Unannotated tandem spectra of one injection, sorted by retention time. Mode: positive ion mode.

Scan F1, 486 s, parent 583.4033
- big peaks: 583.403
- small peaks: 580.386,581.409,337.114,365.142,558.032,338.113,580.904

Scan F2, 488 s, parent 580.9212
- big peaks: 579.355,337.112
- mid-size peaks: 505.344,447.305

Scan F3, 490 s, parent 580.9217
- big peaks: 262.999,579.360,337.112
- mid-size peaks: 319.069,338.118,180.991,244.989,175.135,578.345

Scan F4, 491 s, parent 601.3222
- big peaks: 601.323
- mid-size peaks: 315.103,527.248,545.260,259.039,179.071
- small peaks: 499.253,471.184,528.250,316.108,546.264,443.187,501.268,472.190,500.258,445.206,365.143,177.030,427.194,371.130,215.048

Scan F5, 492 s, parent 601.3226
- big peaks: 601.322
- mid-size peaks: 315.103,527.248,545.258,259.039,179.072,499.253,471.184
- small peaks: 316.106,528.250,501.266,546.261,177.032,443.189,500.256,472.187,445.202,427.195,197.083

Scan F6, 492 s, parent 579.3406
- big peaks: 263.000
- mid-size peaks: 180.993,235.005,244.989,319.062,237.056,199.003
- small peaks: 219.009,449.200,264.005,162.980,152.998,291.068,216.993,281.011,393.137,375.127

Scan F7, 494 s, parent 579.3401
- big peaks: 263.000
- mid-size peaks: 180.993,235.004,244.989,319.064
- small peaks: 219.009,237.057,199.003,264.003,162.982,216.993,449.203,152.997,393.139,291.068,375.127

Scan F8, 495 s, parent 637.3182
- big peaks: 581.253
- mid-size peaks: 637.317,393.094,582.257,525.190,337.030
- small peaks: 526.193,583.259,147.120,469.125,394.097

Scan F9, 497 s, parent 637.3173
- big peaks: 581.253
- mid-size peaks: 393.093,637.316,525.190,582.257,337.029
- small peaks: 526.193,147.120,394.096,469.125,583.260,239.050

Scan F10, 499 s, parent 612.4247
- big peaks: 612.424
- small peaks: 609.402,337.105,610.376,609.856,610.031,609.907

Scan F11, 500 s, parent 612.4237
- big peaks: 612.424
- small peaks: 609.384,609.346,608.880,609.907,283.271,269.141,175.134,157.105,505.342,610.341,117.094,610.421,447.305,343.172,337.112,315.110

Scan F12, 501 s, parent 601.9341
- big peaks: 315.103,527.247,545.258
- mid-size peaks: 179.071,259.040,471.186,499.251,175.134,117.093,365.142,501.267,316.109,389.252,505.344,443.186
- small peaks: 599.372,546.261,500.249,563.390,177.032,447.304,472.192

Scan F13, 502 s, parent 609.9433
- big peaks: 608.383
- mid-size peaks: 606.405,606.905,607.407,445.323,117.093,323.095,401.289
- small peaks: 389.254,577.389,429.286,481.268,447.306,283.273

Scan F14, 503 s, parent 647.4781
- big peaks: 337.110
- mid-size peaks: 647.483
- small peaks: 338.114

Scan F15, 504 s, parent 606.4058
- big peaks: 606.406,603.453
- mid-size peaks: 604.458,365.139,604.417
- small peaks: 603.336,366.144,445.318,337.110,489.351,533.365,85.103,367.116,604.836,133.086,411.143,563.396,603.844

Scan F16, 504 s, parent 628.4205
- big peaks: 628.420
- small peaks: 625.052,533.361,337.107,133.086,625.333,151.015,489.350,597.360,626.375

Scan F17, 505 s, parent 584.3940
- big peaks: 584.390
- small peaks: 133.089,582.847,445.322,533.372,169.027,89.063,582.420,582.375,489.342,581.367,319.139,383.287,411.140,582.893,177.111,283.274,209.067,367.129,581.314,582.292

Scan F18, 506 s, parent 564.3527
- big peaks: 562.378
- mid-size peaks: 564.352
- small peaks: 357.266,323.092,401.295,445.318,367.119

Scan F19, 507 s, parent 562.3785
- big peaks: 562.378,559.427
- mid-size peaks: 560.430
- small peaks: 177.113,337.113,125.004,445.323,559.306,323.098,169.030,411.143,533.370,427.311,339.257

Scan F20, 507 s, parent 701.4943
- big peaks: 701.491
- small peaks: 365.145,117.094,337.109,699.480,698.465,619.383

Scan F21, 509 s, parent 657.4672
- big peaks: 657.466
- small peaks: 655.444,655.378,338.119,654.388,337.113,611.410

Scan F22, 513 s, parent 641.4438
- big peaks: 641.445
- small peaks: 325.204,337.109,639.416,338.113,326.206,638.393,331.212,117.094,175.136,133.088,638.937,447.303,505.340,638.440,157.107

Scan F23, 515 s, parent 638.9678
- big peaks: 325.204,337.108
- mid-size peaks: 637.400,338.117,505.342,635.457,117.096,636.449,581.250,326.205,637.321,175.137,389.253
- small peaks: 637.467,621.421,371.259

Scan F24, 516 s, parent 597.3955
- big peaks: 597.401
- small peaks: 595.383,574.384

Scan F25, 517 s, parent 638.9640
- big peaks: 325.203,337.109
- mid-size peaks: 637.399,338.114,326.205,389.256,621.428,635.424,635.465,505.343,186.125,637.322,447.300
- small peaks: 175.135,563.392

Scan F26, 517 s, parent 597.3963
- big peaks: 597.396
- small peaks: 595.428,574.898,595.363,574.391

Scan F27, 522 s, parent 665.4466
- big peaks: 665.447
- mid-size peaks: 663.474,401.293,136.062,663.396,357.267,323.090
- small peaks: 365.139,445.317,367.114,662.473,337.110,325.205,661.927

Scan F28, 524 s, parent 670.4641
- big peaks: 670.464
- small peaks: 667.416,325.207,667.513,668.417,365.142,117.094,337.109,668.526

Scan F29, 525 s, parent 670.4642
- big peaks: 670.465
- small peaks: 365.141,667.442,667.512,668.455,325.206,337.108,668.526,186.124,668.421,175.139,447.299

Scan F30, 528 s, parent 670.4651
- big peaks: 670.466
- small peaks: 667.523,667.417,447.300,365.147,621.428,668.417,505.344,325.204,175.138,117.095,617.315,389.264,668.530,407.217

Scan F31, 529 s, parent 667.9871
- big peaks: 665.449
- mid-size peaks: 666.448,357.267,401.294,365.145,447.294
- small peaks: 664.472,117.093,295.229,325.202,389.259,563.386,665.548,115.078,375.201,337.110,313.200,366.147,323.090,445.284,371.245,505.350

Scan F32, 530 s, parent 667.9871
- big peaks: 665.447,666.450
- mid-size peaks: 357.270,401.293,337.108,664.474
- small peaks: 323.091,358.271,117.094,325.205,437.236,365.139,563.392,621.424,447.283,326.210,445.318,115.079,505.344

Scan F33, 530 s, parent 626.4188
- big peaks: 623.040
- mid-size peaks: 624.045,626.421
- small peaks: 541.016,622.040

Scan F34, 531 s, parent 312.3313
- big peaks: 312.330,149.062
- mid-size peaks: 105.036
- small peaks: 88.078,310.316,242.287

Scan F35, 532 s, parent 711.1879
- big peaks: 709.470
- mid-size peaks: 365.140,366.145,401.288,108.087
- small peaks: 445.322,708.499,117.093,175.137,707.496,357.268,323.092,337.110,166.130,367.145,233.181,313.240,481.263,279.063,137.112,338.113

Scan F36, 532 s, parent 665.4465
- big peaks: 665.447
- mid-size peaks: 663.477,357.264,365.141,325.205
- small peaks: 401.296,279.065,337.105

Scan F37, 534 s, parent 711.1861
- big peaks: 709.471
- mid-size peaks: 365.141,366.143
- small peaks: 357.269,401.288,708.505,117.095,175.134,323.088,108.088,137.110,279.065,367.151,186.124,166.136,233.174,445.313,367.121

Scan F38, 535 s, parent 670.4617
- big peaks: 670.462
- mid-size peaks: 667.412
- small peaks: 365.139,668.405,325.205,668.937,337.108,115.077,668.471

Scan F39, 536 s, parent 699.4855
- big peaks: 699.486
- small peaks: 337.111,117.091,175.136,338.124,697.455,505.353,311.302,186.126

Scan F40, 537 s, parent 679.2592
- big peaks: 365.141
- mid-size peaks: 337.109,366.144,338.112
- small peaks: 117.092

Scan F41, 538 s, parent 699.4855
- big peaks: 699.484
- small peaks: 117.091,447.299,563.379,389.259,157.104,313.204,337.108,505.337,233.178,175.132,338.115,215.143

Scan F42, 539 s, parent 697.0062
- big peaks: 117.093,233.178,389.260,337.107,157.107,505.344,186.128,693.465
- mid-size peaks: 447.293,175.138,679.481,390.258,563.388

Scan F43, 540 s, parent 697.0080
- big peaks: 337.105,621.425,389.257,117.094,505.338,563.391,447.308
- mid-size peaks: 186.129,694.469,313.202,157.109,603.407,679.465,233.178

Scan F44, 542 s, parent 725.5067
- big peaks: 725.504
- mid-size peaks: 723.609,723.491
- small peaks: 723.395,525.363,409.272,467.316,699.483,447.300

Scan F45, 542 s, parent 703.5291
- big peaks: 699.986,700.487
- mid-size peaks: 384.331,401.359,700.988,365.142,665.605
- small peaks: 385.335,699.485,701.489,402.362,666.609

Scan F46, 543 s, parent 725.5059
- big peaks: 723.610,725.504
- mid-size peaks: 723.487,337.110
- small peaks: 233.181,365.142,389.256,496.345,723.377

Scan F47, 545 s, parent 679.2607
- big peaks: 365.140,337.108
- mid-size peaks: 366.145,677.453
- small peaks: 338.112,645.635,381.390,108.089,117.094

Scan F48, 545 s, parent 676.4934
- big peaks: 365.141
- mid-size peaks: 337.109,366.146
- small peaks: 338.112,117.092,108.088

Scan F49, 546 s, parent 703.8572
- big peaks: 384.332,365.141,401.356
- mid-size peaks: 700.487,665.608,700.991,385.337,699.984,117.093,666.605,355.301
- small peaks: 366.140,402.361,175.134,701.478,701.527,365.099,108.089,337.107,384.286,105.070,115.077

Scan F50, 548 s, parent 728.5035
- big peaks: 728.504
- mid-size peaks: 725.838,726.170,725.503,726.505
- small peaks: 726.838,365.138,505.343,447.300,175.134,215.147

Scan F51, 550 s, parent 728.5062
- big peaks: 728.506
- mid-size peaks: 725.838,725.504
- small peaks: 726.169,726.508,726.838,505.340,117.093,447.303,563.388,337.108,157.105,726.651,724.977,175.132,389.253,331.219,365.139,186.124,99.083

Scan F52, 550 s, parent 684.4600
- big peaks: 684.460
- mid-size peaks: 381.388,646.647,645.637
- small peaks: 366.145,365.138,382.392,367.141,364.361,338.108,680.949,681.456,661.955,337.097,339.114,647.634,661.449,365.361

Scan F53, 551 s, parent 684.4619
- big peaks: 684.462
- mid-size peaks: 381.390,645.642
- small peaks: 646.643,366.143,382.389,661.964,365.140,364.357,367.155,337.110,339.120,680.951,647.642,115.080,679.479,681.430,338.112,661.473

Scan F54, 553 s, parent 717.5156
- big peaks: 447.298,505.340,117.093,175.134,563.379,389.257
- mid-size peaks: 621.427,313.204,679.467,157.106,186.128,115.077,233.180,506.344,622.427,371.246,409.272,438.295,448.302,503.324,331.214,390.257

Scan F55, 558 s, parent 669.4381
- big peaks: 669.437
- mid-size peaks: 667.405,666.456,365.139,646.941
- small peaks: 646.438,87.047,325.200,366.140

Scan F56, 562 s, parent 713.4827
- big peaks: 713.480
- mid-size peaks: 108.088,447.299,337.111,175.133
- small peaks: 409.274,115.077,711.434,166.131,505.344,563.380,621.436,710.475,233.180,117.093,679.472,438.299,185.122,389.251,195.155,157.117,186.128

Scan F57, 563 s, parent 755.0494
- big peaks: 753.500,117.093,447.297,389.255,505.345,563.389
- mid-size peaks: 175.135,157.104,337.115,621.421,448.306,233.176,186.127,622.448,331.216,313.208,679.464,564.386

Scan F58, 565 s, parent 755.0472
- big peaks: 505.340,753.493,389.257,186.128,737.514,447.296,679.466,563.380
- mid-size peaks: 117.096,233.178,175.137,115.078,157.106,738.506,337.104,331.212,621.432,311.188

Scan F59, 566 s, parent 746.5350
- big peaks: 447.298,117.092,389.255,505.340,563.382,621.428,115.077,744.854,679.465,737.512
- mid-size peaks: 175.134,445.282,233.176,157.107,331.212,186.126,313.203,564.388,99.081,738.514,622.430,503.326

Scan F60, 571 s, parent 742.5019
- big peaks: 742.499
- mid-size peaks: 447.304
- small peaks: 115.075,445.282,387.242,563.380,619.408,117.093,175.135,505.339,679.469,389.267,719.507,233.173,561.371,365.136

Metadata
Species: Homo sapiens
Instrument: maXis
Preparation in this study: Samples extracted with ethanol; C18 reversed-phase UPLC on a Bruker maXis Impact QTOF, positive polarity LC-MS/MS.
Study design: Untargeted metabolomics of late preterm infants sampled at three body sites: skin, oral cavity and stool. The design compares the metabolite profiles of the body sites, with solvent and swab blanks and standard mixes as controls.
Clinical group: healthy late preterm infant
Method: C18 RP-UPLC maXis Impact positive mode
Material: skin swab
